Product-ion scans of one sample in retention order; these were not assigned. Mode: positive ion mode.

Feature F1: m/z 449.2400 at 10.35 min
m/z=259.169 | height=100
m/z=113.060 | height=31
m/z=337.024 | height=22
m/z=133.065 | height=13
m/z=114.063 | height=12
m/z=393.087 | height=12
m/z=203.106 | height=11
m/z=167.066 | height=7
m/z=307.891 | height=5
m/z=302.946 | height=5
m/z=119.085 | height=4
m/z=352.290 | height=4

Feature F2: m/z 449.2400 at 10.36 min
m/z=432.196 | height=100
m/z=393.086 | height=51
m/z=431.177 | height=34
m/z=259.123 | height=14
m/z=298.119 | height=7
m/z=297.199 | height=5
m/z=379.197 | height=5
m/z=113.085 | height=5
m/z=368.377 | height=4

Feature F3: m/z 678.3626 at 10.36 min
m/z=184.073 | height=100
m/z=133.086 | height=14
m/z=291.232 | height=11
m/z=340.974 | height=7
m/z=426.795 | height=7
m/z=514.017 | height=6
m/z=630.579 | height=6
m/z=417.236 | height=5
m/z=297.069 | height=5
m/z=591.096 | height=5
m/z=220.090 | height=5
m/z=567.886 | height=5
m/z=185.887 | height=5

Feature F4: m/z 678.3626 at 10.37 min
m/z=661.410 | height=100
m/z=493.255 | height=30
m/z=660.379 | height=16
m/z=184.022 | height=12
m/z=643.420 | height=7

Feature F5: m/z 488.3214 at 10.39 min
m/z=321.206 | height=100
m/z=221.117 | height=70
m/z=195.122 | height=10
m/z=277.179 | height=7
m/z=133.065 | height=6
m/z=133.086 | height=5
m/z=119.085 | height=4

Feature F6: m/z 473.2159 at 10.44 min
m/z=119.034 | height=100
m/z=455.176 | height=60
m/z=427.209 | height=11
m/z=337.094 | height=7
m/z=456.203 | height=7
m/z=417.175 | height=5
m/z=353.069 | height=5

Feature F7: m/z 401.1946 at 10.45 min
m/z=119.085 | height=100
m/z=301.117 | height=11
m/z=214.058 | height=10
m/z=213.054 | height=8
m/z=347.218 | height=8
m/z=365.229 | height=7
m/z=133.064 | height=4
m/z=247.130 | height=4

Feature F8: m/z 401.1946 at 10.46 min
m/z=119.037 | height=100
m/z=383.202 | height=60
m/z=365.210 | height=47
m/z=331.176 | height=13
m/z=201.068 | height=12
m/z=265.067 | height=12
m/z=233.073 | height=10
m/z=132.989 | height=9
m/z=151.022 | height=9
m/z=355.192 | height=9
m/z=301.085 | height=9
m/z=215.071 | height=8
m/z=347.180 | height=8
m/z=329.134 | height=8
m/z=384.182 | height=8
m/z=369.100 | height=6
m/z=357.268 | height=6
m/z=327.032 | height=6
m/z=295.121 | height=5
m/z=345.132 | height=5
m/z=235.042 | height=4
m/z=373.260 | height=4

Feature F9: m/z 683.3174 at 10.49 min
m/z=665.335 | height=100
m/z=666.448 | height=97
m/z=648.349 | height=38
m/z=569.226 | height=32
m/z=639.317 | height=19
m/z=417.309 | height=19
m/z=637.279 | height=17
m/z=589.352 | height=15
m/z=269.297 | height=15
m/z=623.529 | height=14
m/z=653.430 | height=14
m/z=627.193 | height=12
m/z=577.332 | height=12
m/z=647.446 | height=11
m/z=630.386 | height=10
m/z=607.291 | height=8
m/z=551.319 | height=8
m/z=617.996 | height=8
m/z=609.409 | height=8
m/z=545.619 | height=7
m/z=581.290 | height=7
m/z=549.358 | height=7
m/z=674.314 | height=7
m/z=651.405 | height=7
m/z=498.490 | height=7
m/z=594.923 | height=7
m/z=471.220 | height=6
m/z=515.332 | height=6
m/z=675.372 | height=6
m/z=602.140 | height=6
m/z=567.463 | height=6
m/z=273.322 | height=5
m/z=547.393 | height=5
m/z=591.086 | height=5
m/z=415.111 | height=5
m/z=495.356 | height=5

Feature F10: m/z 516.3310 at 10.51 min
m/z=499.266 | height=100
m/z=498.287 | height=32
m/z=481.325 | height=27
m/z=415.158 | height=16
m/z=460.243 | height=10
m/z=486.245 | height=10
m/z=137.899 | height=9
m/z=375.215 | height=8
m/z=485.267 | height=6
m/z=470.199 | height=6
m/z=416.234 | height=5
m/z=456.280 | height=5
m/z=453.249 | height=5
m/z=382.169 | height=5

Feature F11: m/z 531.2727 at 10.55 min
m/z=411.175 | height=100
m/z=307.090 | height=71
m/z=235.131 | height=65
m/z=397.183 | height=54
m/z=119.047 | height=35
m/z=243.075 | height=32
m/z=133.014 | height=32
m/z=279.061 | height=15
m/z=261.077 | height=12
m/z=237.130 | height=10
m/z=247.075 | height=6
m/z=217.053 | height=5
m/z=199.070 | height=5
m/z=277.073 | height=5
m/z=157.035 | height=4
m/z=295.070 | height=4

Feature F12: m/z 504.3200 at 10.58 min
m/z=487.309 | height=100
m/z=469.259 | height=23
m/z=415.231 | height=23
m/z=486.330 | height=17
m/z=430.176 | height=8

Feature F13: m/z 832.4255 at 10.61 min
m/z=797.367 | height=100
m/z=814.468 | height=38
m/z=815.534 | height=35
m/z=437.265 | height=15
m/z=438.183 | height=14
m/z=418.304 | height=12
m/z=802.230 | height=12
m/z=339.227 | height=12
m/z=295.191 | height=12
m/z=519.224 | height=11
m/z=383.271 | height=10
m/z=751.404 | height=9
m/z=761.499 | height=9
m/z=355.194 | height=9
m/z=647.626 | height=8
m/z=741.399 | height=8
m/z=779.533 | height=7
m/z=769.428 | height=7
m/z=417.228 | height=7
m/z=698.300 | height=7
m/z=648.512 | height=6
m/z=697.089 | height=6
m/z=427.202 | height=5
m/z=788.803 | height=5
m/z=283.130 | height=5
m/z=813.450 | height=5
m/z=750.457 | height=5
m/z=699.274 | height=5
m/z=786.219 | height=5
m/z=415.236 | height=4
m/z=617.178 | height=4
m/z=739.447 | height=4
m/z=266.972 | height=4
m/z=667.450 | height=4
m/z=624.374 | height=4

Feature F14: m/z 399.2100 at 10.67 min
m/z=213.054 | height=100
m/z=119.085 | height=95
m/z=120.089 | height=65
m/z=285.140 | height=25
m/z=121.092 | height=17
m/z=121.028 | height=7
m/z=133.065 | height=5

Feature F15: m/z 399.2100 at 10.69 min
m/z=119.057 | height=100
m/z=120.043 | height=63
m/z=381.227 | height=17
m/z=285.125 | height=16
m/z=121.038 | height=15
m/z=299.155 | height=15
m/z=329.140 | height=13
m/z=265.108 | height=12
m/z=363.222 | height=10
m/z=264.119 | height=10
m/z=361.221 | height=5
m/z=353.183 | height=5
m/z=279.101 | height=4
m/z=249.141 | height=4

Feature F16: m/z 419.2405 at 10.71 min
m/z=403.183 | height=100
m/z=402.195 | height=77
m/z=364.147 | height=25
m/z=120.049 | height=23
m/z=291.066 | height=23
m/z=119.033 | height=14
m/z=121.024 | height=13
m/z=385.203 | height=11
m/z=374.230 | height=10
m/z=251.131 | height=9
m/z=284.145 | height=8
m/z=346.191 | height=7
m/z=384.303 | height=7
m/z=392.250 | height=7
m/z=300.264 | height=7
m/z=360.214 | height=6
m/z=299.137 | height=6
m/z=277.240 | height=6
m/z=376.248 | height=5
m/z=286.221 | height=5
m/z=363.236 | height=5
m/z=283.138 | height=4
m/z=269.113 | height=4
m/z=401.331 | height=4
m/z=343.089 | height=4

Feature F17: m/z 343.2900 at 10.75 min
m/z=240.232 | height=100
m/z=269.127 | height=45
m/z=233.151 | height=12

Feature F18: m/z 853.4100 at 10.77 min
m/z=438.196 | height=100
m/z=437.193 | height=63
m/z=439.199 | height=51
m/z=242.964 | height=6
m/z=123.885 | height=6
m/z=304.844 | height=5
m/z=633.271 | height=5
m/z=632.913 | height=5
m/z=292.936 | height=5
m/z=175.920 | height=5
m/z=207.874 | height=5
m/z=337.278 | height=5
m/z=270.833 | height=5
m/z=262.259 | height=4
m/z=147.859 | height=4

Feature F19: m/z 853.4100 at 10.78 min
m/z=438.209 | height=100
m/z=439.204 | height=81
m/z=437.191 | height=69
m/z=836.519 | height=8
m/z=835.473 | height=6

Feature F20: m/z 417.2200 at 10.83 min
m/z=119.085 | height=100
m/z=120.089 | height=63
m/z=121.092 | height=17

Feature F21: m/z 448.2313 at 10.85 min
m/z=431.234 | height=100
m/z=392.121 | height=26
m/z=430.425 | height=13
m/z=391.111 | height=9

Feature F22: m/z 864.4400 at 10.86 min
m/z=847.619 | height=100
m/z=679.710 | height=50
m/z=829.492 | height=43
m/z=653.701 | height=38
m/z=846.445 | height=32
m/z=801.492 | height=10
m/z=808.443 | height=10
m/z=791.354 | height=9
m/z=753.276 | height=9
m/z=810.482 | height=9
m/z=837.542 | height=9
m/z=481.507 | height=9
m/z=804.582 | height=8
m/z=663.219 | height=7
m/z=789.511 | height=7
m/z=714.249 | height=7
m/z=728.623 | height=6
m/z=631.485 | height=6
m/z=437.238 | height=6
m/z=811.409 | height=6
m/z=693.380 | height=6
m/z=777.694 | height=6
m/z=744.434 | height=5
m/z=830.770 | height=5
m/z=267.225 | height=5
m/z=699.255 | height=5
m/z=450.309 | height=5
m/z=746.041 | height=5
m/z=604.741 | height=5
m/z=425.243 | height=5
m/z=184.082 | height=5
m/z=842.029 | height=5
m/z=832.545 | height=5
m/z=517.235 | height=5
m/z=591.478 | height=5
m/z=539.388 | height=4

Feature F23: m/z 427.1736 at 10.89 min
m/z=277.080 | height=100
m/z=409.200 | height=23
m/z=133.019 | height=22
m/z=247.072 | height=18
m/z=259.058 | height=11

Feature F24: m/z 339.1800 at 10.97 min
m/z=321.166 | height=100
m/z=283.099 | height=37
m/z=297.116 | height=36
m/z=279.106 | height=23
m/z=133.006 | height=19
m/z=189.033 | height=11
m/z=303.240 | height=11
m/z=322.260 | height=9
m/z=293.177 | height=8
m/z=165.029 | height=7
m/z=161.042 | height=6
m/z=265.187 | height=4
m/z=255.105 | height=4

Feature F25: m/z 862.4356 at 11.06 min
m/z=827.549 | height=100
m/z=845.435 | height=45
m/z=448.333 | height=31
m/z=819.617 | height=29
m/z=844.422 | height=28
m/z=775.602 | height=24
m/z=628.426 | height=20
m/z=786.712 | height=19
m/z=606.540 | height=19
m/z=726.490 | height=18
m/z=806.364 | height=16
m/z=771.518 | height=16
m/z=825.918 | height=15
m/z=816.483 | height=14
m/z=616.995 | height=13
m/z=813.854 | height=13
m/z=616.270 | height=12
m/z=591.449 | height=11
m/z=699.546 | height=11
m/z=439.454 | height=10
m/z=622.164 | height=10
m/z=565.702 | height=10
m/z=459.304 | height=10
m/z=633.491 | height=10
m/z=643.221 | height=10
m/z=737.662 | height=10
m/z=408.068 | height=9
m/z=701.526 | height=9
m/z=489.441 | height=9
m/z=429.982 | height=8
m/z=795.167 | height=8
m/z=337.244 | height=8
m/z=626.300 | height=8
m/z=600.574 | height=8
m/z=443.306 | height=8
m/z=650.280 | height=6

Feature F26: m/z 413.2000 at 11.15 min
m/z=279.114 | height=100
m/z=395.218 | height=41
m/z=133.016 | height=32
m/z=119.059 | height=32
m/z=263.095 | height=16
m/z=129.006 | height=16
m/z=245.094 | height=15
m/z=199.071 | height=11
m/z=215.077 | height=8
m/z=173.039 | height=7
m/z=227.076 | height=7
m/z=134.022 | height=7
m/z=261.103 | height=5
m/z=111.031 | height=4

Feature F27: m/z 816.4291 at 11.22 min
m/z=631.589 | height=100
m/z=605.586 | height=11
m/z=799.480 | height=11
m/z=798.519 | height=7
m/z=629.680 | height=5
m/z=753.457 | height=5
m/z=630.595 | height=5
m/z=781.535 | height=4

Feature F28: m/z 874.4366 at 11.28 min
m/z=741.427 | height=100
m/z=857.534 | height=94
m/z=689.609 | height=40
m/z=839.391 | height=33
m/z=740.357 | height=29
m/z=856.609 | height=28
m/z=569.264 | height=24
m/z=559.210 | height=15
m/z=787.494 | height=15
m/z=738.610 | height=13
m/z=437.219 | height=10
m/z=821.574 | height=9
m/z=739.490 | height=9
m/z=773.683 | height=8
m/z=553.498 | height=8
m/z=855.898 | height=8
m/z=494.367 | height=8
m/z=760.366 | height=8
m/z=818.448 | height=7
m/z=831.386 | height=7
m/z=793.434 | height=7
m/z=838.513 | height=7
m/z=783.378 | height=7
m/z=825.368 | height=7
m/z=847.803 | height=6
m/z=743.088 | height=6
m/z=607.321 | height=6
m/z=590.217 | height=5
m/z=614.617 | height=5
m/z=522.383 | height=5
m/z=779.809 | height=5
m/z=721.397 | height=5
m/z=394.863 | height=5
m/z=853.526 | height=5
m/z=592.595 | height=5
m/z=283.145 | height=4

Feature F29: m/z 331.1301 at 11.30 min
m/z=275.018 | height=100
m/z=174.991 | height=52
m/z=313.179 | height=32
m/z=231.034 | height=31
m/z=83.067 | height=8
m/z=227.015 | height=7
m/z=312.296 | height=6
m/z=180.960 | height=6
m/z=295.176 | height=5
m/z=285.147 | height=4
m/z=303.145 | height=4

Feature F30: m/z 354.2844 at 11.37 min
m/z=103.069 | height=100
m/z=175.075 | height=78
m/z=337.167 | height=45

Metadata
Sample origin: Homo sapiens
MS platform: LTQ Orbitrap Velos
Preparation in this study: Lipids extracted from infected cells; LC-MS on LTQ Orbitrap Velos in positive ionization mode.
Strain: 2B4
Treatment: icSARS-CoV delta ORF6 mutant infection
Dose: MOI 5
Method: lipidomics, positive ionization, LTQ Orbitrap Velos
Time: 12 h post-infection
Material: cells
Title: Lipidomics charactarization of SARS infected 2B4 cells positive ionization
